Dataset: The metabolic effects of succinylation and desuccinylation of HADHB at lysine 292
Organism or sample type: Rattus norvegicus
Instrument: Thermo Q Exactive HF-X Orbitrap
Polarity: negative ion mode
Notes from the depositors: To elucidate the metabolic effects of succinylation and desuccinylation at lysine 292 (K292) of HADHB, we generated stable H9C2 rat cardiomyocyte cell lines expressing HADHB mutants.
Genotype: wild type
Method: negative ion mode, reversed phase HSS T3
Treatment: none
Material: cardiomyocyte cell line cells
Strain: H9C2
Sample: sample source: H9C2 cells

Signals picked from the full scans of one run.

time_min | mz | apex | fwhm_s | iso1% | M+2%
5.73 | 280.1682 | 4.8e5 | 12 | - | -
5.74 | 177.0915 | 4.2e6 | 5 | 12 | -
5.74 | 249.1129 | 3.8e6 | 5 | - | -
5.74 | 309.1352 | 3.5e6 | 4 | - | -
5.74 | 207.1389 | 1.5e6 | 6 | - | -
5.74 | 235.1338 | 1.2e6 | 22 | - | -
5.74 | 227.0298 | 1.1e6 | 5 | - | -
5.74 | 799.5362 | 5.2e5 | 19 | - | -
5.75 | 153.0910 | 3.7e6 | 5 | - | -
5.75 | 301.1200 | 2.6e6 | 17 | - | -
5.75 | 304.2118 | 1.4e6 | 12 | - | -
5.75 | 209.1078 | 1.1e6 | 7 | - | -
5.75 | 194.9876 | 4.4e5 | 8 | - | -
5.76 | 269.1209 | 3.5e6 | 5 | - | -
5.76 | 211.1334 | 3.2e6 | 26 | 12 | -
5.76 | 201.9563 | 1.5e6 | 25 | - | -
5.76 | 286.2012 | 1.4e6 | 6 | - | -
5.76 | 124.0394 | 8.2e5 | 34 | - | -
5.76 | 547.2836 | 8.1e5 | 12 | - | -
5.76 | 598.3096 | 7.2e5 | 22 | - | -
5.76 | 259.1371 | 7.1e5 | 3 | - | -
5.76 | 262.1570 | 6.4e5 | 5 | - | -
5.76 | 462.2990 | 5.4e5 | 18 | - | -
5.76 | 331.1418 | 5.3e5 | 18 | - | -
5.76 | 328.2212 | 5.2e5 | 5 | - | -
5.76 | 157.0131 | 4.1e5 | 6 | - | -
5.78 | 153.1276 | 3.6e6 | 4 | - | -
5.78 | 227.1282 | 2.8e6 | 14 | - | -
5.78 | 179.1073 | 1.3e6 | 3 | - | -
5.78 | 634.2853 | 1.0e6 | 12 | - | -
5.78 | 183.1381 | 8.2e5 | 6 | - | -
5.78 | 348.2756 | 6.9e5 | 12 | - | -
5.78 | 281.0849 | 6.8e5 | 6 | - | -
5.78 | 175.0772 | 6.6e5 | 7 | - | -
5.78 | 226.1804 | 5.9e5 | 11 | - | -
5.78 | 747.5708 | 5.5e5 | 6 | - | -
5.78 | 497.2718 | 5.4e5 | 17 | - | -
5.78 | 282.2514 | 4.9e5 | 8 | - | -
5.78 | 319.0681 | 4.5e5 | 19 | - | -
5.78 | 280.9825 | 4.3e5 | 9 | - | -
5.78 | 257.1756 | 4.1e5 | 5 | - | -
5.79 | 189.1124 | 2.5e6 | 4 | - | -
5.79 | 159.9385 | 6.2e5 | 17 | - | -
5.79 | 75.0077 | 6.2e5 | 8 | - | -
5.79 | 285.1704 | 5.0e5 | 10 | - | -
5.79 | 788.5353 | 4.4e5 | 5 | - | -
5.79 | 249.1501 | 4.1e5 | 14 | - | -
5.80 | 163.0391 | 1.3e6 | 5 | - | -
5.80 | 201.1488 | 1.2e6 | 5 | - | -
5.80 | 195.0650 | 7.0e5 | 5 | - | -
5.80 | 568.2650 | 6.7e5 | 10 | - | -
5.80 | 778.5639 | 6.1e5 | 21 | - | -
5.80 | 572.2928 | 6.1e5 | 14 | - | -
5.80 | 720.4947 | 5.7e5 | 18 | - | -
5.80 | 121.0382 | 5.3e5 | 9 | - | -
5.80 | 494.2527 | 4.2e5 | 10 | - | -
5.81 | 258.1525 | 2.6e6 | 9 | 19 | -
5.81 | 329.2325 | 2.1e6 | 17 | 27 | -
5.81 | 846.6253 | 1.1e6 | 14 | - | -
5.81 | 764.5985 | 7.2e5 | 11 | - | -
5.81 | 436.2839 | 6.3e5 | 27 | - | -
5.81 | 241.0567 | 4.4e5 | 3 | - | -
5.83 | 286.2383 | 7.5e5 | 3 | - | -
5.83 | 473.2805 | 4.7e5 | 7 | - | -
5.84 | 621.3002 | 9.2e5 | 17 | - | -
5.84 | 765.5527 | 8.1e5 | 5 | - | -
5.84 | 868.6104 | 7.4e5 | 14 | - | -
5.84 | 700.5315 | 6.9e5 | 8 | - | -
5.84 | 452.2773 | 6.5e5 | 17 | - | -
5.84 | 474.6874 | 6.1e5 | 15 | - | -
5.84 | 285.2706 | 5.8e5 | 27 | - | -
5.84 | 773.5277 | 4.9e5 | 8 | - | -
5.85 | 207.1022 | 2.7e6 | 2 | - | -
5.85 | 239.1284 | 2.7e6 | 9 | - | -
5.85 | 197.1538 | 2.2e6 | 8 | - | -
5.85 | 195.1382 | 1.9e6 | 7 | - | -
5.85 | 250.1567 | 1.8e6 | 3 | - | -
5.85 | 342.2462 | 1.8e6 | 26 | 22 | -
5.85 | 789.6116 | 1.4e6 | 20 | - | -
5.85 | 841.5833 | 6.7e5 | 14 | - | -
5.85 | 847.6308 | 5.8e5 | 14 | - | -
5.85 | 752.5545 | 5.4e5 | 14 | - | -
5.85 | 516.2708 | 5.4e5 | 8 | - | -
5.87 | 764.5376 | 1.6e6 | 17 | - | -
5.87 | 255.1599 | 1.4e6 | 4 | - | -
5.88 | 276.1596 | 5.8e6 | 3 | - | -
5.88 | 792.5702 | 2.4e6 | 16 | - | -
5.88 | 158.0810 | 1.0e6 | 11 | - | -
5.88 | 104.0342 | 9.3e5 | 29 | - | -
5.89 | 313.0776 | 5.4e6 | 4 | - | -
5.89 | 276.0363 | 4.1e6 | 5 | - | -
5.89 | 165.0397 | 4.0e6 | 5 | - | -
5.89 | 243.0526 | 3.5e6 | 4 | - | -
5.89 | 149.0089 | 3.3e6 | 5 | - | -
5.89 | 225.0059 | 2.3e6 | 4 | - | -
5.89 | 240.0304 | 2.3e6 | 5 | - | -
5.89 | 91.0177 | 2.2e6 | 4 | - | -
5.89 | 840.5754 | 2.1e6 | 8 | - | -
5.89 | 723.5146 | 1.8e6 | 11 | - | -
5.89 | 242.0397 | 1.7e6 | 4 | - | -
5.89 | 269.2113 | 1.1e6 | 103 | - | -
5.89 | 804.5717 | 1.0e6 | 4 | - | -
5.90 | 237.0582 | 4.3e6 | 4 | - | -
5.90 | 177.0373 | 3.2e6 | 4 | - | -
5.90 | 227.0210 | 2.2e6 | 3 | - | -
5.90 | 217.0865 | 2.2e6 | 5 | - | -
5.90 | 321.0614 | 1.9e6 | 5 | - | -
5.90 | 766.5317 | 1.7e6 | 7 | - | -
5.90 | 238.0939 | 1.7e6 | 4 | - | -
5.90 | 600.3254 | 1.5e6 | 24 | - | -
5.90 | 105.0181 | 1.4e6 | 82 | - | -
5.90 | 739.5392 | 1.4e6 | 6 | - | -
5.90 | 297.2428 | 1.2e6 | 8 | - | -
5.90 | 842.5933 | 1.2e6 | 12 | - | -
5.90 | 817.5776 | 1.1e6 | 15 | - | -
5.91 | 790.5577 | 3.3e6 | 20 | 73 | -
5.91 | 844.6070 | 2.7e6 | 17 | 54 | -
5.91 | 737.5362 | 1.6e6 | 21 | - | -
5.91 | 225.1112 | 1.0e6 | 4 | - | -
5.91 | 326.1098 | 1.0e6 | 7 | - | -
5.91 | 751.5471 | 1.0e6 | 9 | - | -
5.93 | 219.1023 | 5.7e6 | 4 | - | -
5.93 | 356.2635 | 1.0e6 | 5 | - | -
5.94 | 309.2787 | 2.4e6 | 12 | - | -
5.94 | 127.0751 | 2.2e6 | 5 | - | -
5.94 | 749.5273 | 1.9e6 | 13 | - | -
5.94 | 155.8645 | 1.6e6 | 41 | - | -
5.95 | 229.0862 | 3.2e6 | 3 | - | -
5.96 | 187.1334 | 3.7e6 | 7 | - | -
5.96 | 496.2691 | 3.4e6 | 34 | - | -
5.96 | 350.1082 | 1.7e6 | 11 | - | -
5.96 | 106.9796 | 9.2e5 | 5 | - | -
5.98 | 91.5165 | 5.6e6 | 3 | - | -
5.98 | 511.2273 | 5.2e6 | 4 | - | -
5.98 | 102.8293 | 5.1e6 | 6 | - | -
5.98 | 223.1328 | 4.6e6 | 6 | - | -
5.98 | 311.1848 | 4.1e6 | 4 | - | -
5.98 | 91.7358 | 4.1e6 | 3 | - | -
5.98 | 205.9014 | 4.0e6 | 3 | - | -
5.98 | 91.6279 | 4.0e6 | 2 | - | -
5.98 | 861.5903 | 3.5e6 | 4 | - | -
5.98 | 103.0760 | 3.0e6 | 7 | - | -
5.98 | 206.1527 | 2.9e6 | 3 | - | -
5.98 | 205.9138 | 2.2e6 | 4 | - | -
5.98 | 96.9647 | 1.8e6 | 6 | - | -
5.98 | 88.0028 | 1.3e6 | 5 | - | -
5.98 | 195.8100 | 1.3e6 | 46 | - | -
5.98 | 269.2486 | 1.2e6 | 137 | - | -
5.98 | 115.0025 | 1.2e6 | 8 | - | -
5.99 | 407.2796 | 4.3e6 | 4 | 38 | -
5.99 | 501.3347 | 3.3e6 | 3 | - | -
5.99 | 103.0800 | 1.6e6 | 7 | - | -
5.99 | 434.1307 | 1.0e6 | 4 | - | -
6.00 | 859.5997 | 5.4e6 | 5 | - | -
6.00 | 529.2418 | 3.6e6 | 6 | - | -
6.00 | 192.1026 | 2.7e6 | 4 | - | -
6.00 | 507.2912 | 1.7e6 | 8 | - | -
6.01 | 469.2621 | 3.4e6 | 6 | - | -
6.01 | 146.0362 | 2.7e6 | 5 | - | -
6.01 | 392.1199 | 1.7e6 | 7 | - | -
6.01 | 191.0186 | 1.7e6 | 9 | - | -
6.03 | 281.2486 | 2.5e6 | 196 | - | -
6.03 | 249.1130 | 2.3e6 | 4 | - | -
6.03 | 118.9313 | 1.4e6 | 29 | - | -
6.03 | 171.0655 | 1.2e6 | 19 | - | -
6.03 | 91.0209 | 1.2e6 | 5 | - | -
6.03 | 142.0499 | 1.1e6 | 28 | - | -
6.03 | 127.0388 | 1.0e6 | 13 | - | -
6.04 | 204.1318 | 5.9e6 | 4 | - | -
6.04 | 153.8676 | 3.4e6 | 25 | - | -
6.04 | 377.0122 | 3.1e6 | 12 | - | -
6.04 | 311.2112 | 2.0e6 | 4 | - | -
6.04 | 570.2846 | 1.9e6 | 49 | - | -
6.04 | 621.3006 | 1.8e6 | 28 | - | -
6.04 | 571.2874 | 1.6e6 | 39 | - | -
6.04 | 239.0473 | 1.6e6 | 15 | - | -
6.04 | 197.8076 | 1.5e6 | 8 | - | -
6.04 | 142.0194 | 1.3e6 | 17 | - | -
6.04 | 137.0345 | 8.4e5 | 13 | - | -
6.05 | 265.1651 | 3.0e6 | 4 | - | -
6.05 | 239.1643 | 2.7e6 | 9 | - | -
6.05 | 255.1596 | 1.8e6 | 11 | - | -
6.05 | 156.9899 | 1.3e6 | 25 | - | -
6.05 | 159.0650 | 1.2e6 | 13 | - | -
6.05 | 291.1240 | 1.2e6 | 5 | - | -
6.05 | 497.2711 | 1.0e6 | 7 | - | -
6.05 | 158.0812 | 1.0e6 | 29 | - | -
6.06 | 276.1599 | 2.1e6 | 6 | - | -
6.06 | 342.2462 | 1.6e6 | 25 | - | -
6.08 | 229.1431 | 2.3e6 | 9 | - | -
6.08 | 265.1447 | 2.3e6 | 5 | - | -
6.08 | 201.1124 | 1.3e6 | 8 | - | -
6.08 | 287.2217 | 1.0e6 | 7 | - | -
6.08 | 197.1538 | 7.4e5 | 18 | - | -
6.09 | 155.0008 | 1.4e6 | 28 | - | -
6.09 | 203.1280 | 1.1e6 | 6 | - | -
6.09 | 159.1015 | 9.6e5 | 26 | - | -
6.09 | 199.0968 | 8.8e5 | 8 | - | -
6.09 | 172.1418 | 8.6e5 | 13 | - | -
6.09 | 155.0257 | 7.2e5 | 5 | - | -
